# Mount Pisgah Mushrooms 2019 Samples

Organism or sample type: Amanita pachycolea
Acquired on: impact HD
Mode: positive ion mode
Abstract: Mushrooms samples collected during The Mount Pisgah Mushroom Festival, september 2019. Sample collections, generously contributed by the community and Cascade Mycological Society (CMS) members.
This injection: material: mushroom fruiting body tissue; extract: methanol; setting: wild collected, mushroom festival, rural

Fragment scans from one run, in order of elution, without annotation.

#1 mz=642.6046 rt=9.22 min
238.237 <182>, 250.238 <481>, 268.250 <1000>, 269.250 <129>, 282.265 <119>, 286.261 <342>, 606.580 <237>, 624.590 <658>, 625.597 <263>, 642.599 <141>

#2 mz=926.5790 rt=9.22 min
163.986 <59>, 206.000 <123>, 290.027 <324>, 308.040 <127>, 326.051 <1000>, 327.055 <84>, 623.499 <53>, 721.479 <74>, 924.563 <51>, 926.581 <253>

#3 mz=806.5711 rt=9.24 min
146.958 <429>, 207.980 <1000>, 597.487 <129>, 601.517 <141>, 623.504 <277>, 624.506 <116>, 717.446 <158>, 747.496 <259>, 804.481 <166>, 806.569 <317>

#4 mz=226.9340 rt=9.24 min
83.053 <79>, 90.946 <288>, 97.071 <139>, 100.082 <53>, 128.116 <58>, 148.063 <125>, 184.186 <1000>, 185.188 <199>, 189.092 <89>, 225.089 <74>

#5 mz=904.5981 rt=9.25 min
220.019 <146>, 226.936 <174>, 304.068 <99>, 599.504 <392>, 600.508 <206>, 601.519 <1000>, 602.522 <401>, 603.533 <805>, 604.539 <378>, 784.493 <164>

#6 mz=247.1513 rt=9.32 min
83.029 <31>, 107.033 <75>, 124.060 <1000>, 135.944 <40>, 148.063 <211>, 165.090 <105>

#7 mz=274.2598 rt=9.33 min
70.031 <25>, 88.044 <62>, 102.062 <62>, 106.057 <75>, 212.216 <31>, 230.125 <33>, 254.233 <55>, 256.249 <149>, 257.252 <28>, 274.260 <1000>

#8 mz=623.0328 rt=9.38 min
331.942 <70>, 393.962 <155>, 413.971 <90>, 455.984 <164>, 475.990 <145>, 477.985 <258>, 540.004 <795>, 541.001 <76>, 558.016 <231>, 623.033 <1000>

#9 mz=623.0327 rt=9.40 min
351.949 <93>, 393.963 <157>, 413.971 <130>, 415.969 <108>, 455.983 <197>, 475.990 <201>, 477.984 <344>, 540.004 <881>, 558.015 <246>, 623.032 <1000>

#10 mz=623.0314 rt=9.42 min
331.942 <93>, 393.963 <168>, 415.967 <109>, 455.982 <159>, 475.991 <145>, 477.986 <251>, 540.003 <758>, 541.006 <99>, 558.013 <251>, 623.032 <1000>

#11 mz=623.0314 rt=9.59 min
331.941 <96>, 393.963 <151>, 413.971 <93>, 415.965 <101>, 455.983 <158>, 475.989 <193>, 477.985 <252>, 540.004 <764>, 558.014 <254>, 623.032 <1000>

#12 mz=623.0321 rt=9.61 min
393.962 <199>, 413.970 <111>, 415.966 <122>, 455.983 <167>, 475.988 <175>, 477.986 <324>, 540.004 <859>, 541.007 <115>, 558.016 <276>, 623.032 <1000>

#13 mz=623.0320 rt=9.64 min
331.943 <100>, 393.962 <159>, 413.969 <121>, 415.967 <109>, 455.984 <162>, 475.989 <196>, 477.986 <327>, 540.004 <778>, 558.014 <311>, 623.032 <1000>

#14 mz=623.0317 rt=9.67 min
331.943 <103>, 393.964 <169>, 413.970 <107>, 415.964 <98>, 455.982 <167>, 475.991 <153>, 477.986 <330>, 540.004 <831>, 558.015 <273>, 623.032 <1000>
